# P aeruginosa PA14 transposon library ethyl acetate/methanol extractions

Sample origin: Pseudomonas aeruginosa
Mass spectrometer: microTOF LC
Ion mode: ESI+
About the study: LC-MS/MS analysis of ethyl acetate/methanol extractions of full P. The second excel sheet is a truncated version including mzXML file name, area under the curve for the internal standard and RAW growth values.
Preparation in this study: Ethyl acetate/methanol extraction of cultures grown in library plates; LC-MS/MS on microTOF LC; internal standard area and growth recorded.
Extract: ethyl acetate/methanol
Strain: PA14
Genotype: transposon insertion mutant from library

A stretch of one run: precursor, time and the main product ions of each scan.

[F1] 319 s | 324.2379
(120.0516 4) / (146.0281 14) / (153.0614 7) / (157.0855 6) / (159.0691 27) / (160.0755 22) / (161.0728 5) / (172.0744 100) / (173.0785 16) / (183.0613 5) / (184.0760 45) / (185.0858 25) / (186.0889 12) / (190.0341 39) / (191.0351 6) / (198.0929 40) / (199.0980 11) / (206.0490 4) / (224.1049 6) / (225.1067 7) / (256.1725 5) / (270.1890 5)

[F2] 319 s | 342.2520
(79.0575 23) / (98.0993 24) / (109.0979 22) / (111.1177 22) / (130.0714 21) / (159.0668 86) / (160.0682 22) / (172.0736 86) / (174.0532 23) / (175.0611 26) / (184.0772 50) / (185.0818 21) / (186.0843 27) / (198.0920 39) / (202.0791 37) / (222.1436 21) / (225.1175 34) / (238.1247 35) / (244.1334 71) / (324.2290 35) / (325.2812 22) / (340.2280 100)

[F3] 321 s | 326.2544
(145.0490 3) / (146.0312 7) / (158.0613 3) / (159.0698 34) / (160.0751 12) / (161.0785 4) / (168.0782 3) / (172.0745 60) / (173.0814 20) / (183.0695 6) / (184.0784 27) / (185.0834 19) / (186.0917 6) / (190.0349 14) / (196.0773 3) / (198.0925 15) / (199.0968 5) / (200.1089 5) / (212.1087 5) / (213.1103 3) / (224.1067 5) / (324.2309 100)

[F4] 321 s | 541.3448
(85.0256 12) / (140.9840 10) / (169.0480 31) / (187.0551 17) / (203.0949 12) / (211.1305 32) / (225.1500 15) / (229.1420 9) / (269.1732 9) / (292.1809 12) / (299.9347 9) / (330.0516 13) / (344.1647 10) / (357.1901 71) / (358.1908 16) / (371.2032 24) / (372.8710 9) / (393.2504 34) / (395.2784 100) / (396.2792 23) / (397.2963 13) / (539.3143 22)

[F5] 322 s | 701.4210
(85.0373 9) / (147.0726 7) / (149.1359 8) / (169.0480 6) / (211.1363 21) / (239.1681 7) / (245.0293 7) / (281.1627 7) / (289.0390 7) / (315.1049 88) / (333.1123 21) / (357.1888 12) / (359.6846 11) / (375.1638 6) / (385.2027 10) / (409.2936 100) / (410.2943 18) / (411.3013 7) / (503.2356 6) / (504.2519 7) / (531.2714 16) / (555.3380 24)

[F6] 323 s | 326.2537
(94.0686 9) / (120.0446 10) / (146.0267 42) / (159.0685 54) / (160.0721 18) / (172.0733 89) / (173.0836 23) / (175.0632 6) / (180.0548 7) / (183.0658 11) / (184.0757 32) / (186.0932 15) / (187.0912 7) / (190.0358 34) / (191.0262 7) / (198.0887 23) / (199.0927 17) / (200.1053 9) / (215.1223 7) / (224.1106 7) / (226.1227 10) / (324.2330 100)

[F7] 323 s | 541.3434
(124.9970 6) / (169.0482 17) / (185.0855 9) / (187.0568 13) / (191.9788 6) / (211.1291 72) / (223.1326 6) / (225.1479 10) / (226.1295 6) / (258.1516 6) / (263.1114 10) / (305.1235 10) / (313.1250 7) / (316.0871 7) / (351.1056 7) / (357.1894 55) / (358.1953 8) / (371.2158 14) / (372.2108 7) / (395.2748 100) / (396.2800 16) / (397.2929 6)

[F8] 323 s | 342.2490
(158.0590 14) / (159.0697 100) / (160.0713 17) / (162.0580 11) / (172.0770 37) / (173.0764 13) / (174.0617 11) / (175.0639 11) / (176.0727 12) / (184.0781 18) / (185.0827 10) / (186.0889 15) / (188.0748 17) / (198.0928 14) / (199.1001 10) / (200.1086 34) / (210.0902 11) / (214.1249 11) / (244.1325 11) / (324.2485 15) / (325.2389 28) / (340.2532 24)

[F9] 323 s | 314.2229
(87.1010 8) / (118.0626 8) / (146.0641 30) / (147.0676 18) / (159.0686 65) / (162.0616 10) / (168.0800 13) / (171.0513 10) / (172.0752 39) / (173.0830 11) / (174.0615 16) / (175.0642 82) / (176.0682 8) / (184.0764 23) / (186.0509 22) / (188.0700 64) / (189.0725 37) / (198.0959 11) / (202.0902 11) / (286.2137 8) / (312.2307 78) / (314.2247 100)

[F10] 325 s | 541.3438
(85.0317 6) / (110.9768 5) / (140.9920 6) / (169.0455 11) / (187.0629 8) / (188.0692 5) / (197.1176 5) / (211.1289 68) / (212.1343 10) / (225.1413 24) / (244.1428 6) / (245.1062 12) / (305.1240 6) / (313.1259 5) / (317.1196 7) / (342.2291 7) / (357.1888 70) / (358.1843 15) / (371.2026 40) / (395.2743 100) / (396.2758 15) / (452.2329 6)

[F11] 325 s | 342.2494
(158.0562 27) / (159.0705 100) / (160.0688 20) / (162.0614 28) / (172.0765 92) / (173.0870 12) / (175.0603 51) / (176.0663 17) / (184.0760 19) / (185.0821 28) / (186.0913 30) / (187.0914 18) / (188.0733 18) / (200.1066 45) / (212.1228 13) / (242.1550 23) / (244.1335 15) / (287.2994 12) / (324.2311 36) / (325.2435 21) / (339.2450 15) / (340.2612 16)

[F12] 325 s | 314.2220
(81.0707 8) / (111.0439 8) / (144.0815 9) / (146.0632 32) / (147.0575 15) / (159.0682 41) / (160.0747 11) / (162.0578 11) / (168.0802 11) / (172.0758 32) / (173.0825 27) / (175.0643 66) / (176.0661 21) / (184.0781 18) / (185.0876 11) / (188.0711 77) / (189.0790 11) / (198.0968 19) / (200.0788 22) / (202.0849 12) / (244.1295 9) / (312.2297 100)

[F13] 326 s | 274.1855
(94.0699 7) / (130.0570 4) / (146.0595 21) / (147.0620 16) / (159.0690 9) / (163.0610 6) / (172.0785 7) / (174.0574 5) / (175.0662 58) / (176.0706 15) / (186.0527 20) / (188.0714 22) / (189.0757 10) / (190.0850 5) / (198.0943 10) / (199.0554 8) / (200.0728 6) / (214.0768 5) / (215.1132 9) / (247.1698 5) / (272.1799 15) / (274.1838 100)

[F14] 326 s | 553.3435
(85.0317 11) / (136.9869 11) / (169.0816 11) / (187.0653 22) / (196.0809 12) / (197.1445 10) / (211.1299 62) / (212.1321 12) / (231.1636 11) / (308.1563 12) / (314.1207 12) / (318.8018 15) / (356.1643 9) / (357.1906 100) / (358.1920 16) / (385.2693 9) / (407.2758 95) / (408.2769 14) / (409.2850 11) / (423.9793 11) / (449.2828 13) / (539.3778 10)

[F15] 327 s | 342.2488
(158.0607 20) / (159.0652 100) / (160.0713 28) / (162.0556 19) / (172.0767 98) / (173.0817 22) / (174.0599 15) / (175.0689 31) / (176.0680 12) / (185.0835 19) / (186.0837 34) / (188.0680 35) / (198.0903 15) / (200.1087 21) / (212.1116 26) / (215.0850 12) / (240.1355 16) / (244.1358 17) / (254.1527 21) / (324.2385 25) / (325.2296 16) / (340.2482 13)

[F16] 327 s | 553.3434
(153.1245 7) / (169.0458 8) / (182.9902 7) / (188.0638 8) / (198.1120 9) / (211.1280 55) / (212.1412 21) / (219.1412 7) / (221.8681 10) / (237.1453 14) / (241.1045 8) / (271.1433 8) / (291.1038 7) / (357.1899 100) / (358.1797 13) / (366.8894 11) / (384.2000 8) / (385.2509 9) / (407.2753 82) / (408.2768 18) / (509.1120 8) / (527.8485 8)

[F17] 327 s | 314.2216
(86.0987 6) / (103.0592 5) / (120.0446 5) / (129.0557 5) / (146.0607 23) / (151.0180 5) / (158.0594 11) / (159.0683 22) / (162.0586 7) / (168.0776 9) / (170.0858 5) / (172.0773 30) / (173.0798 8) / (174.0511 15) / (175.0655 40) / (184.0772 45) / (185.0830 21) / (186.0867 18) / (188.0683 27) / (189.0738 6) / (198.0879 15) / (312.2323 100)

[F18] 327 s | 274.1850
(145.0546 7) / (146.0563 15) / (147.0682 7) / (159.0750 11) / (161.0567 5) / (173.0831 9) / (174.0488 12) / (175.0637 62) / (176.0625 11) / (178.0490 7) / (180.0789 6) / (184.0782 5) / (186.0524 20) / (188.0711 16) / (189.0830 10) / (197.0995 5) / (200.0726 9) / (202.0820 9) / (214.1326 7) / (268.7556 5) / (272.1851 15) / (274.1813 100)

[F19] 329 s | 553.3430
(169.0479 29) / (181.1579 13) / (187.0560 14) / (205.0935 11) / (211.1309 73) / (221.0921 10) / (227.0242 11) / (228.1011 11) / (229.1445 9) / (263.0386 10) / (286.1868 9) / (305.0896 9) / (319.1195 9) / (357.1842 100) / (358.1818 17) / (383.1997 16) / (385.2180 8) / (407.2766 82) / (408.2799 16) / (409.2817 13) / (410.2962 11) / (438.2443 9)

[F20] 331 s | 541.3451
(169.0444 8) / (177.0127 4) / (187.0618 9) / (196.0716 3) / (203.0188 5) / (211.1330 45) / (221.1375 3) / (223.0944 3) / (225.1457 30) / (226.1564 4) / (259.1252 9) / (263.0405 6) / (268.1600 4) / (357.1901 64) / (358.1993 10) / (371.2043 19) / (395.2773 100) / (396.2812 16) / (397.2794 11) / (410.1805 4) / (412.2486 4) / (518.4446 5)

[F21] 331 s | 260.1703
(119.0619 5) / (146.0853 5) / (147.0685 34) / (157.0454 10) / (158.0614 6) / (159.0647 7) / (162.0568 5) / (175.0648 100) / (176.0680 13) / (177.0758 5) / (186.0594 28) / (187.0998 8) / (188.0682 10) / (189.0754 15) / (200.0724 9) / (202.0810 8) / (209.8818 10) / (244.1722 7) / (258.1514 12)

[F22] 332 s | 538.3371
(124.0510 6) / (142.9968 11) / (153.1322 15) / (169.0481 13) / (177.0341 5) / (182.9986 7) / (185.0132 8) / (203.0266 7) / (211.1265 32) / (212.1317 6) / (225.1435 28) / (226.1513 5) / (263.1169 11) / (281.9222 5) / (357.1871 51) / (358.1994 8) / (360.2411 6) / (371.2014 24) / (395.2780 100) / (396.2808 7) / (409.1742 7) / (414.7501 6)

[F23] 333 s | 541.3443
(149.0116 4) / (161.0081 5) / (169.0460 10) / (187.0554 6) / (211.1315 50) / (225.1549 13) / (229.1571 4) / (258.1413 4) / (263.0391 10) / (305.1236 6) / (343.1641 6) / (357.1859 58) / (358.1913 8) / (371.2032 26) / (372.1929 10) / (373.2039 10) / (391.2975 4) / (395.2762 100) / (396.2833 25) / (437.2097 5) / (447.2660 6) / (539.3517 6)

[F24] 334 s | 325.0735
(99.0231 14) / (101.0310 14) / (102.0329 15) / (120.0446 18) / (126.0577 14) / (146.0288 73) / (147.0341 16) / (148.0251 14) / (172.0435 27) / (173.0505 37) / (180.0503 23) / (185.0195 20) / (186.0812 19) / (190.0310 100) / (192.0318 29) / (198.0940 22) / (203.0616 31) / (206.0306 15) / (229.0652 14) / (243.0680 23) / (259.1151 19) / (271.1278 19)

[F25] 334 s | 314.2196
(134.0633 15) / (144.0736 12) / (146.0573 36) / (147.0573 16) / (148.0716 13) / (153.0613 16) / (162.0425 12) / (172.0670 16) / (173.0831 17) / (174.0579 40) / (175.0633 100) / (176.0690 27) / (179.0539 16) / (186.0583 44) / (188.0653 38) / (192.0672 15) / (198.0940 17) / (203.0861 13) / (212.0668 22) / (226.0837 14) / (231.1149 12) / (312.1994 39)

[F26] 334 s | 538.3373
(85.0316 13) / (107.0900 14) / (153.1244 12) / (163.1460 17) / (171.1431 18) / (187.0542 20) / (211.1304 46) / (212.1411 17) / (225.1498 17) / (238.1345 13) / (263.0597 16) / (272.1518 14) / (277.1270 19) / (305.1236 37) / (327.1182 13) / (355.8151 17) / (357.1892 81) / (371.1930 22) / (395.2782 100) / (397.1952 20) / (399.1921 15) / (404.4947 17)

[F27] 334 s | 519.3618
(85.0257 7) / (97.0667 13) / (107.1032 8) / (109.1046 15) / (111.1129 10) / (121.1044 7) / (125.1285 13) / (135.1211 17) / (137.1211 7) / (149.1298 69) / (150.1335 9) / (153.1274 82) / (154.1356 14) / (163.1508 13) / (167.1444 61) / (168.1487 9) / (171.1391 46) / (175.1352 8) / (185.1528 100) / (186.1595 7) / (244.1723 8) / (489.5991 11)

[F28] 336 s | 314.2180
(93.0587 6) / (104.0580 4) / (146.0638 8) / (159.0729 12) / (162.0563 6) / (172.0745 6) / (173.0831 7) / (174.0547 11) / (175.0626 49) / (176.0687 6) / (186.0546 24) / (186.1248 5) / (187.0564 4) / (188.0693 24) / (189.0784 21) / (200.0748 8) / (201.0747 4) / (204.0866 6) / (213.0799 4) / (245.1096 9) / (312.2216 12) / (314.2150 100)

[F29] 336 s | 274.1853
(130.0641 6) / (145.0623 5) / (147.0703 14) / (159.0642 20) / (161.0486 7) / (172.0709 5) / (174.0488 9) / (175.0634 58) / (176.0706 13) / (184.0830 7) / (186.0634 11) / (187.0651 4) / (188.0691 23) / (189.0844 9) / (198.1031 5) / (200.0727 7) / (202.0847 7) / (204.1048 4) / (229.1039 7) / (258.1483 5) / (272.1876 8) / (274.1812 100)

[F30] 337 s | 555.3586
(98.9724 11) / (169.0484 38) / (188.0604 12) / (211.1321 59) / (225.1440 41) / (237.1494 18) / (239.1641 44) / (256.1382 13) / (270.1788 14) / (287.1265 10) / (289.0089 10) / (313.0972 13) / (357.1861 76) / (358.1957 14) / (371.2040 33) / (383.2062 21) / (385.2214 25) / (386.2173 14) / (407.2737 27) / (409.2950 100) / (410.2979 24) / (553.3311 50)

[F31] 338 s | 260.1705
(130.0860 4) / (146.0621 6) / (147.0709 17) / (148.0718 6) / (159.0702 4) / (161.0487 4) / (162.0533 2) / (172.0868 3) / (175.0634 53) / (176.0669 18) / (186.0606 6) / (188.0663 8) / (189.0722 2) / (199.1003 2) / (200.0908 2) / (207.0620 3) / (210.9176 2) / (213.1172 2) / (245.1081 2) / (246.1086 3) / (258.1462 4) / (260.1667 100)

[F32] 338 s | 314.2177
(132.0416 9) / (146.0634 8) / (159.0695 9) / (167.0241 10) / (174.0573 22) / (175.0644 52) / (176.0706 15) / (177.0639 6) / (184.0742 9) / (186.0640 15) / (188.0727 23) / (189.0795 10) / (192.0674 8) / (198.1032 7) / (200.0699 7) / (202.0883 6) / (214.0881 7) / (221.0999 6) / (227.8322 8) / (228.1113 8) / (312.1922 22) / (314.2147 100)

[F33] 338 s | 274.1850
(104.0516 9) / (146.0614 12) / (147.0703 7) / (159.0730 18) / (160.0553 10) / (162.0577 9) / (173.0832 9) / (175.0658 100) / (175.1976 5) / (176.0645 7) / (186.0590 37) / (187.0609 12) / (188.0740 10) / (189.0793 14) / (190.0849 5) / (196.0719 10) / (202.0856 6) / (214.0954 9) / (215.0851 8) / (258.1405 7) / (271.1855 9) / (272.1909 33)

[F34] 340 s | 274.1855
(120.0446 18) / (146.0619 14) / (147.0651 25) / (148.0716 16) / (155.0550 20) / (159.0701 61) / (174.9750 17) / (175.0666 100) / (176.0711 29) / (184.0760 16) / (186.0556 65) / (187.0563 17) / (188.0744 29) / (189.0789 16) / (198.0940 14) / (200.0696 53) / (202.0791 27) / (212.1040 23) / (231.1343 13) / (258.1516 13) / (270.1785 13) / (272.1812 47)

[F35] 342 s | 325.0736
(120.0490 13) / (131.0473 9) / (144.0431 15) / (146.0293 32) / (163.0283 11) / (168.0883 10) / (172.0549 33) / (176.0728 9) / (184.0744 15) / (185.0134 8) / (185.0827 25) / (189.0493 9) / (190.0323 100) / (191.0396 12) / (192.0231 9) / (203.0317 9) / (204.0957 13) / (206.0307 9) / (226.0269 9) / (245.0996 20) / (246.1085 8) / (294.1568 8)

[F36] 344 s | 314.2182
(116.9846 24) / (146.0619 56) / (147.0728 59) / (159.0728 18) / (160.0470 21) / (162.0531 26) / (172.1200 24) / (174.0510 63) / (175.0645 81) / (176.0660 45) / (185.0826 24) / (186.0542 33) / (188.0703 100) / (189.0768 36) / (198.0850 20) / (199.0640 36) / (214.0911 22) / (221.8965 18) / (228.1110 19) / (230.1082 22) / (235.0950 20) / (312.1972 52)

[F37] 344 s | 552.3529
(85.0198 11) / (130.0495 13) / (187.0611 11) / (201.0113 11) / (211.1308 100) / (221.1186 13) / (225.1460 25) / (239.1603 16) / (263.0457 15) / (281.0455 10) / (288.1964 13) / (313.1265 13) / (314.1522 12) / (317.1305 12) / (357.1905 63) / (358.2238 10) / (367.1457 11) / (373.1669 13) / (385.2138 23) / (409.2922 79) / (411.1904 16) / (465.3797 11)

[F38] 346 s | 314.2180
(146.0617 21) / (147.0728 10) / (174.0522 27) / (175.0643 100) / (176.0717 18) / (182.0602 12) / (186.0565 46) / (187.0564 16) / (188.0706 35) / (189.0787 18) / (198.0892 12) / (200.0726 12) / (201.1108 8) / (202.0840 10) / (210.0944 8) / (212.1040 12) / (230.1111 9) / (240.1454 8) / (263.2769 16) / (273.1412 9) / (296.2595 12) / (312.2023 13)

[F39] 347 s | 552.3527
(109.0646 10) / (143.0046 8) / (153.1295 11) / (158.9925 7) / (169.0464 14) / (187.0649 7) / (199.1680 8) / (207.0200 9) / (211.1307 32) / (225.1493 11) / (239.1561 22) / (263.1172 10) / (283.1117 11) / (286.1873 9) / (287.1479 8) / (313.0800 9) / (339.1228 7) / (357.1907 50) / (385.2111 43) / (409.2923 100) / (410.2912 7) / (411.1922 7)

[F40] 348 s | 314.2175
(128.0511 21) / (146.0542 25) / (147.0695 30) / (159.0712 15) / (172.0755 10) / (173.0831 11) / (174.0530 13) / (175.0615 100) / (184.0782 11) / (186.0549 30) / (187.0563 10) / (188.0715 37) / (189.0755 36) / (200.0670 21) / (216.0957 13) / (262.1198 18) / (270.1366 12) / (284.1898 15) / (296.2282 13) / (312.1988 36)

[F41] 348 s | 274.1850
(72.9304 9) / (119.0689 9) / (120.0502 10) / (144.0813 8) / (145.0546 9) / (146.0563 18) / (147.0651 26) / (148.0716 9) / (156.0407 8) / (159.0679 13) / (162.0556 12) / (172.0740 13) / (175.0621 100) / (186.0524 25) / (187.0602 14) / (188.0687 27) / (189.0755 13) / (190.0847 8) / (202.0931 7) / (228.0918 11) / (268.1602 12) / (272.1798 29)

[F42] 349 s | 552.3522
(85.0316 7) / (111.0438 7) / (129.0556 6) / (153.1341 11) / (185.0133 9) / (187.0639 17) / (191.0350 7) / (198.0940 8) / (201.0023 6) / (211.1312 54) / (225.1467 16) / (239.1649 9) / (263.1218 9) / (319.1315 7) / (357.1931 63) / (358.1877 9) / (371.2096 20) / (385.2227 28) / (409.2932 100) / (443.2722 10) / (444.2813 7) / (469.2517 6)

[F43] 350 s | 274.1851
(159.0678 12) / (175.0639 56) / (176.0727 5) / (177.0721 6) / (184.0781 6) / (186.0855 14) / (188.0732 39) / (189.0736 6) / (192.0671 6) / (200.0648 17) / (202.0923 8) / (215.0942 5) / (226.1035 8) / (228.1399 5) / (229.1423 5) / (244.1324 10) / (249.9530 5) / (258.1374 5) / (261.1300 6) / (270.1889 7) / (272.1845 23) / (274.1813 100)

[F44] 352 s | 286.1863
(91.0591 4) / (144.0815 3) / (146.0637 6) / (147.0697 11) / (159.0688 6) / (172.0785 4) / (174.0539 9) / (175.0634 63) / (176.0625 8) / (184.0784 4) / (186.0554 100) / (187.0597 8) / (188.0651 8) / (189.0756 5) / (200.0826 4) / (201.0780 5) / (202.0846 11) / (213.1040 3) / (235.1247 4) / (236.1325 3) / (284.2023 4) / (284.3360 7)

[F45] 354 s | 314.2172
(146.0593 62) / (147.0651 21) / (159.0683 30) / (160.0713 24) / (170.9847 25) / (173.0831 25) / (174.0572 44) / (175.0645 68) / (176.0669 47) / (180.0789 21) / (184.0782 20) / (186.0566 100) / (188.0709 89) / (189.0836 21) / (190.0848 31) / (194.1082 18) / (200.0636 55) / (202.0791 21) / (230.1156 18) / (244.1425 24) / (258.1516 25) / (312.1933 41)

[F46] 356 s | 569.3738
(135.1129 15) / (178.0229 15) / (179.1473 14) / (187.0733 14) / (212.1035 14) / (221.1560 14) / (225.1499 39) / (239.1565 29) / (241.0444 16) / (286.1887 12) / (288.1957 17) / (315.1125 14) / (329.1024 22) / (357.1751 20) / (371.1947 90) / (385.2233 39) / (423.3067 100) / (424.2140 14) / (424.3055 13) / (465.3374 15) / (535.3340 14) / (552.4064 14)

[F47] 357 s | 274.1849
(104.0512 9) / (130.0638 9) / (146.0616 8) / (147.0647 35) / (158.0612 8) / (159.0693 6) / (161.0805 12) / (172.0895 12) / (175.0602 100) / (176.0706 39) / (177.1226 7) / (186.0516 31) / (188.0678 30) / (189.0724 12) / (202.0839 11) / (212.1127 8) / (217.0989 11) / (256.1374 8) / (260.1518 11) / (272.1927 42)

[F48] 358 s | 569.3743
(169.0605 10) / (186.9686 10) / (187.0557 16) / (225.1402 40) / (226.1507 24) / (239.1653 77) / (240.1643 20) / (250.0329 11) / (254.1518 10) / (282.1785 10) / (297.1698 13) / (313.0902 10) / (340.1201 10) / (371.2035 18) / (385.2171 100) / (405.3015 11) / (421.2780 16) / (423.3045 60) / (424.3301 19) / (428.2141 10) / (444.1077 15) / (508.1758 11)

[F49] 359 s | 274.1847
(120.0442 7) / (132.0777 6) / (133.1052 8) / (146.0545 14) / (147.0646 9) / (149.0734 5) / (155.9924 10) / (159.0682 13) / (173.0825 8) / (175.0635 40) / (176.0680 8) / (185.0734 5) / (186.0618 17) / (187.0557 5) / (189.0801 9) / (198.0575 6) / (200.0785 6) / (201.0739 9) / (212.1033 6) / (258.1508 7) / (272.1906 9) / (274.1821 100)

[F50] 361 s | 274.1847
(147.0679 34) / (159.0617 48) / (161.0486 15) / (168.0801 18) / (172.0759 35) / (174.0488 11) / (175.0632 100) / (175.1268 11) / (176.0701 13) / (177.0722 19) / (178.0538 15) / (186.0582 23) / (188.0741 45) / (189.0786 24) / (199.0812 15) / (200.1087 26) / (217.0807 13) / (258.1516 14) / (272.1778 36)

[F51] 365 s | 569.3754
(172.0781 14) / (187.0524 16) / (225.1488 35) / (239.1616 55) / (245.0993 16) / (272.1621 14) / (281.9330 12) / (286.1763 21) / (296.2044 13) / (332.0931 15) / (341.1327 17) / (371.2020 45) / (382.1969 13) / (385.2212 55) / (386.2145 13) / (411.2139 12) / (423.1258 15) / (423.3075 100) / (424.3115 53) / (425.3051 15) / (515.0686 18) / (551.3834 15)

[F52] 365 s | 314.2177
(83.0508 7) / (144.0812 7) / (146.0618 7) / (147.0680 9) / (159.0712 12) / (162.0530 10) / (169.0978 8) / (174.0531 10) / (175.0598 41) / (176.0699 13) / (183.0676 6) / (184.0780 7) / (186.0550 20) / (188.0717 25) / (200.1085 9) / (212.1410 7) / (214.0904 7) / (242.1132 10) / (255.1289 8) / (312.1957 22) / (312.3133 7) / (314.2131 100)

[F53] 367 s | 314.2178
(132.0414 8) / (134.0632 11) / (146.0579 15) / (147.0727 11) / (160.0308 8) / (172.0734 8) / (174.0578 8) / (175.0690 43) / (176.0726 13) / (183.0666 7) / (185.0739 7) / (186.0615 16) / (188.0730 22) / (200.0634 6) / (202.0796 9) / (210.0942 7) / (212.0760 8) / (214.1323 8) / (227.1012 7) / (249.1474 7) / (312.1988 16) / (314.2160 100)

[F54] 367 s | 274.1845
(119.0703 7) / (147.0663 23) / (160.0712 6) / (161.0322 6) / (173.0745 12) / (174.0570 11) / (175.0650 31) / (176.0684 17) / (184.0780 6) / (186.0565 13) / (186.1420 5) / (187.0562 8) / (188.0716 28) / (189.0795 5) / (200.0634 11) / (202.0880 6) / (210.1035 7) / (212.1038 6) / (215.8426 6) / (230.1390 6) / (272.1989 27) / (274.1825 100)

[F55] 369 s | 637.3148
(83.0507 9) / (126.0608 10) / (148.1179 7) / (188.0249 7) / (227.0433 11) / (239.2370 10) / (314.2759 7) / (337.0246 71) / (342.9949 5) / (355.0333 6) / (393.0829 37) / (393.2030 8) / (394.0808 8) / (449.1462 7) / (469.1212 7) / (495.3882 14) / (522.5011 13) / (525.1895 52) / (526.2011 14) / (581.2489 100) / (582.2436 16)

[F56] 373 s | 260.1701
(104.0514 14) / (130.0567 13) / (133.0393 9) / (146.0639 34) / (147.0706 20) / (158.0534 10) / (159.0615 6) / (161.0564 8) / (162.0580 16) / (172.0781 17) / (175.0633 100) / (176.0644 32) / (186.0570 29) / (187.0648 16) / (188.0739 20) / (190.0833 10) / (202.0849 13) / (214.1229 18) / (258.1515 9)

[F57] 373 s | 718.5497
(84.0879 10) / (95.0738 8) / (123.1227 8) / (135.1245 7) / (155.0151 14) / (207.1206 7) / (221.2227 8) / (239.2372 8) / (247.2394 10) / (265.2593 9) / (283.2937 7) / (308.3039 8) / (338.9698 11) / (339.2950 18) / (340.2972 12) / (575.5071 58) / (576.5069 18) / (577.5210 100) / (578.5421 11) / (579.5214 17) / (659.2797 9) / (716.3439 10)

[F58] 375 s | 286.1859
(119.0777 9) / (146.0658 13) / (147.0690 14) / (158.0614 7) / (159.0693 9) / (160.0728 14) / (164.0552 5) / (172.0781 5) / (174.0527 7) / (175.0614 100) / (176.0648 10) / (186.0560 74) / (187.0595 5) / (188.0687 23) / (189.0796 8) / (198.0912 9) / (200.0711 8) / (202.0855 10) / (212.1052 5) / (213.1262 5) / (245.0893 5) / (270.1783 4)

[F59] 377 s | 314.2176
(146.0586 6) / (147.0652 12) / (149.1362 8) / (158.0537 11) / (159.0699 10) / (174.0573 15) / (175.0632 100) / (176.0774 6) / (183.0679 11) / (186.0579 25) / (187.0652 9) / (188.0719 16) / (189.0844 11) / (190.0849 10) / (198.0942 8) / (227.1304 7) / (244.1228 11) / (274.1747 8) / (312.1928 21)

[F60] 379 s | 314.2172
(146.0620 47) / (147.0689 34) / (172.0784 23) / (174.0555 49) / (175.0643 100) / (176.0665 64) / (177.0808 21) / (178.0660 25) / (186.0579 79) / (188.0672 60) / (189.0756 29) / (199.0732 39) / (200.1088 22) / (201.0791 25) / (202.0974 16) / (212.0670 22) / (216.0958 53) / (272.1625 21) / (302.2247 27) / (312.1878 29)
